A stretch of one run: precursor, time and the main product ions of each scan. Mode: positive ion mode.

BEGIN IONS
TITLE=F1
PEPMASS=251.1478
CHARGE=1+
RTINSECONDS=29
54.027 376
55.035 187
55.925 179
56.042 999
66.027 389
68.041 108
69.036 96
70.058 74
77.030 128
80.039 139
81.035 825
82.042 384
83.050 861
84.052 70
93.032 240
94.056 68
95.046 114
105.956 103
110.058 98
119.017 121
132.047 67
206.047 135
END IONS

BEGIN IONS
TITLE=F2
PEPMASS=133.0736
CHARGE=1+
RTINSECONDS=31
50.009 188
51.017 999
52.013 164
53.011 166
53.035 55
60.997 74
62.002 56
63.017 515
64.010 73
65.005 83
65.031 165
66.013 105
67.032 69
74.006 157
77.026 167
78.027 119
89.029 83
91.031 113
91.051 51
92.040 121
104.846 31
END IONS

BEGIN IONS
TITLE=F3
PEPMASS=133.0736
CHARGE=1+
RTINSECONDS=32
50.009 47
51.017 999
52.014 231
52.024 322
53.934 16
54.016 151
56.961 38
61.000 40
62.007 246
63.015 258
64.009 138
64.026 258
65.017 43
65.030 176
77.029 56
78.027 71
79.028 48
90.021 38
END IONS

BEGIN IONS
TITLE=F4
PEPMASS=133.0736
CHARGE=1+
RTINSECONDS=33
50.012 496
51.018 999
52.014 503
52.998 153
53.036 36
55.012 123
55.021 194
61.001 106
62.013 145
63.016 767
64.010 132
65.020 277
65.030 240
66.016 42
66.031 39
74.006 78
77.031 536
78.028 78
89.032 189
END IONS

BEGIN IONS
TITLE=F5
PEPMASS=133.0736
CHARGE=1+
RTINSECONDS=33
50.009 369
51.004 273
51.018 999
52.012 369
53.007 336
53.034 128
53.991 84
54.028 203
61.002 337
62.006 205
63.016 419
63.937 59
64.016 92
67.034 103
74.009 83
75.003 291
76.010 207
77.032 121
78.024 286
90.021 119
92.037 117
END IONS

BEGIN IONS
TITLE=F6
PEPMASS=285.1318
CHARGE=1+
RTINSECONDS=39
51.014 75
54.028 143
55.034 231
56.043 999
66.024 178
69.038 300
77.031 400
81.036 675
82.044 530
83.050 863
91.042 303
93.034 413
93.057 127
94.033 56
95.051 44
102.033 194
103.042 272
104.041 52
106.052 44
110.056 71
120.065 58
121.065 86
END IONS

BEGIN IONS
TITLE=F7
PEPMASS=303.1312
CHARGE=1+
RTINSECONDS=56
56.925 58
61.016 113
115.026 999
116.028 129
127.023 73
128.018 171
129.028 44
140.015 234
141.022 81
142.033 52
154.025 107
166.029 45
167.029 246
168.040 91
169.039 105
178.022 47
180.019 54
182.041 99
193.030 107
195.042 146
205.024 156
206.032 130
END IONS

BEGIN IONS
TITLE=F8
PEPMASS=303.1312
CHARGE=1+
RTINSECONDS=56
55.038 58
61.028 176
81.044 58
89.036 107
103.055 69
115.053 999
116.056 122
117.042 59
128.059 76
140.048 341
141.048 95
154.063 127
167.068 185
168.077 160
169.080 102
179.068 60
181.074 135
182.082 149
195.091 103
205.078 210
206.081 257
207.088 141
END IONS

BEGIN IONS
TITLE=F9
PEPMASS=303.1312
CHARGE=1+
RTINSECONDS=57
61.031 122
84.000 77
110.065 79
115.053 999
116.053 219
140.047 241
141.052 170
142.065 132
154.061 209
166.061 139
167.064 318
168.070 93
170.070 105
178.060 99
181.072 116
182.083 108
193.073 176
195.087 168
205.072 167
206.080 164
218.079 92
243.088 85
END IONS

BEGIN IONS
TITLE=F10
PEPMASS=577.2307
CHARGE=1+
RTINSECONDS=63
68.040 62
81.024 37
86.049 36
96.043 437
98.048 42
121.054 37
122.044 129
125.030 24
139.068 999
140.071 80
141.096 49
148.060 41
171.030 70
196.068 179
197.072 70
198.079 23
203.003 81
221.099 35
262.988 28
267.094 69
270.999 41
317.066 42
END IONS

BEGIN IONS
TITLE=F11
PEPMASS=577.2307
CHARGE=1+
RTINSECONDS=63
68.039 69
96.043 392
97.044 91
98.047 69
122.044 162
125.026 83
132.029 43
139.069 999
140.067 147
171.037 42
173.996 31
193.033 43
196.073 66
197.074 23
204.005 46
221.101 53
222.096 37
249.093 49
267.096 216
267.155 46
317.078 28
373.050 35
END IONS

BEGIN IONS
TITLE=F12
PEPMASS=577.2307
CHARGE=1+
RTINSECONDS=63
68.039 49
96.043 378
109.033 48
122.041 41
126.053 46
137.052 38
139.068 999
140.047 22
140.068 131
166.060 56
171.038 24
196.068 180
197.072 58
203.002 141
221.096 99
235.084 24
267.091 23
268.096 44
269.098 27
299.068 28
317.060 58
345.048 37
END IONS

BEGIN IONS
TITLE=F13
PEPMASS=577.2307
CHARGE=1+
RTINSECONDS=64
95.025 21
96.041 484
97.044 106
122.049 92
137.052 85
139.068 999
140.068 45
141.048 45
154.004 51
195.046 27
196.069 315
197.070 24
203.006 97
221.101 100
231.925 61
267.096 131
268.099 79
299.058 54
327.048 33
411.984 44
447.108 42
448.115 30
END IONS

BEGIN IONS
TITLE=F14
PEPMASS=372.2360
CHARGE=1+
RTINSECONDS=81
55.047 656
66.037 159
67.046 321
69.061 714
71.052 164
77.028 633
79.045 561
81.060 153
91.043 916
93.060 674
103.043 150
105.059 526
116.051 161
119.071 356
120.029 480
121.036 455
121.088 356
122.044 199
132.006 157
162.058 146
164.074 999
182.064 226
END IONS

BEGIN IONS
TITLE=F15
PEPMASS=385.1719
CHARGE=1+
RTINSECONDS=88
115.052 999
177.063 274
184.047 279
266.962 50
END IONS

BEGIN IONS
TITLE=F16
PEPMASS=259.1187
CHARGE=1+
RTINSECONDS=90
65.037 97
69.031 76
77.038 249
91.054 235
92.058 63
101.038 82
114.046 80
115.050 107
125.038 57
126.045 79
127.052 999
128.051 159
129.053 92
140.044 132
152.048 82
153.057 61
154.062 242
167.063 62
179.059 75
181.075 55
256.095 68
257.096 64
END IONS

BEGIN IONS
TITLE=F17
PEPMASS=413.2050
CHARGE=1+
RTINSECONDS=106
54.985 265
83.010 222
91.051 644
92.046 86
105.064 194
118.060 999
120.050 393
127.022 98
130.076 220
133.064 135
140.046 490
141.056 113
149.093 217
164.088 111
167.057 316
167.074 113
168.079 170
171.075 369
182.074 73
196.107 270
218.109 321
312.124 425
END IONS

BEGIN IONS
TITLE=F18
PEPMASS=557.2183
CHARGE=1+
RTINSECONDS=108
69.032 999
105.065 726
163.044 255
268.970 37
END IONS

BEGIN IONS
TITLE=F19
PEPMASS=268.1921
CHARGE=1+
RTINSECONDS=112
51.016 244
65.031 317
66.038 240
77.029 999
80.040 128
90.037 113
91.044 335
93.047 218
107.049 262
117.044 185
118.052 494
127.039 120
128.032 117
128.047 159
129.054 143
154.046 132
166.046 125
167.055 900
168.061 486
169.066 353
182.068 125
183.067 120
END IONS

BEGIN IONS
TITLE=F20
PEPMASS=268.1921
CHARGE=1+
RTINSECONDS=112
51.016 230
65.030 246
66.038 255
77.029 405
79.046 126
80.041 173
91.045 855
93.045 165
107.047 344
117.045 177
118.052 398
128.046 356
130.049 118
133.054 95
139.039 199
141.051 115
154.049 138
166.044 191
167.054 999
168.061 597
169.065 228
182.068 116
END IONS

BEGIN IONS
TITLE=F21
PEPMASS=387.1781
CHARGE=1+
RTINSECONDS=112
51.017 40
53.031 23
65.032 52
77.030 426
78.032 75
79.045 435
80.046 22
82.062 15
85.016 13
91.043 96
93.059 18
103.042 200
104.046 51
105.058 999
106.060 68
107.069 13
109.069 16
119.032 16
121.049 12
133.080 16
134.044 18
158.039 14
END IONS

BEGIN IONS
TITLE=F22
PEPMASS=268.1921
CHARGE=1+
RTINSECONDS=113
51.017 169
53.034 185
65.032 217
66.039 221
67.039 233
77.029 485
80.042 398
91.045 363
107.049 319
108.050 232
117.044 259
118.053 459
128.048 218
129.050 211
130.053 181
154.045 280
156.060 214
166.046 370
167.054 999
168.061 465
169.062 248
181.060 171
END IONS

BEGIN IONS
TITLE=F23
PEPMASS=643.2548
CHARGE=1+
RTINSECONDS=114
79.044 188
127.021 127
152.990 186
195.042 882
195.063 231
202.010 140
213.049 454
281.066 999
299.071 131
385.436 52
END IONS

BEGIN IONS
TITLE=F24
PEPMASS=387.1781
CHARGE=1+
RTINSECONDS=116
51.017 37
53.031 24
65.030 53
69.026 34
77.030 598
78.033 88
79.045 393
80.051 28
82.029 10
83.039 13
91.043 194
93.059 58
103.042 252
105.058 999
106.062 135
119.036 24
166.041 15
END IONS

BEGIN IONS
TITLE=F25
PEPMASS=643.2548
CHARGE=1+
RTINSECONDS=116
83.045 145
87.034 77
109.014 356
195.042 999
196.038 234
196.072 262
200.048 169
280.878 55
281.061 876
END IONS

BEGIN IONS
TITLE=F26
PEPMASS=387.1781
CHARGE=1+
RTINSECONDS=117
51.016 24
53.032 68
55.010 30
59.045 15
65.030 79
67.046 15
72.985 15
73.023 13
77.030 535
78.033 74
79.046 501
80.048 59
85.017 17
85.933 12
91.044 66
92.045 31
93.060 70
103.042 326
104.047 25
105.058 999
106.059 66
108.030 25
END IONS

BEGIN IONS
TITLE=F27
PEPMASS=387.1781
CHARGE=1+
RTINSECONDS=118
51.017 65
53.032 19
55.046 16
57.026 23
65.031 77
77.029 488
79.044 542
80.047 80
81.023 33
88.011 51
91.043 115
103.042 278
104.044 62
105.058 999
106.060 81
108.030 52
109.039 20
115.037 19
134.041 12
166.039 14
167.051 13
359.138 12
END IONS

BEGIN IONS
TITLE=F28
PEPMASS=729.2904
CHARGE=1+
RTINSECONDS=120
69.048 76
87.056 25
109.043 39
121.123 22
127.057 96
133.129 39
187.057 37
195.096 999
195.211 27
196.101 142
197.098 43
199.897 25
213.107 229
214.112 28
281.149 519
282.150 62
299.164 58
301.180 21
367.207 31
385.219 41
451.100 22
471.257 26
END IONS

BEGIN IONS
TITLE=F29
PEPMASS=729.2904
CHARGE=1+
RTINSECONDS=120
57.041 42
109.046 91
127.054 51
136.141 23
147.018 17
177.082 21
195.095 939
196.099 88
213.110 133
281.145 999
282.148 97
299.165 48
299.225 41
367.197 290
368.208 48
385.217 20
703.485 47
END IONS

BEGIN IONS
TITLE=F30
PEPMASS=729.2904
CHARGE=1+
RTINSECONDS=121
59.041 44
69.064 31
109.001 32
130.925 15
164.081 85
195.041 999
196.038 14
213.057 113
215.049 45
281.068 957
281.233 20
281.743 22
282.065 213
283.079 42
284.075 38
299.075 85
308.901 43
367.095 175
368.094 44
445.240 45
460.938 23
671.361 27
END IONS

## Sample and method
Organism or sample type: Antarctic bacteria
Acquired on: Agilent QTOF
Medium: ISP2
Study: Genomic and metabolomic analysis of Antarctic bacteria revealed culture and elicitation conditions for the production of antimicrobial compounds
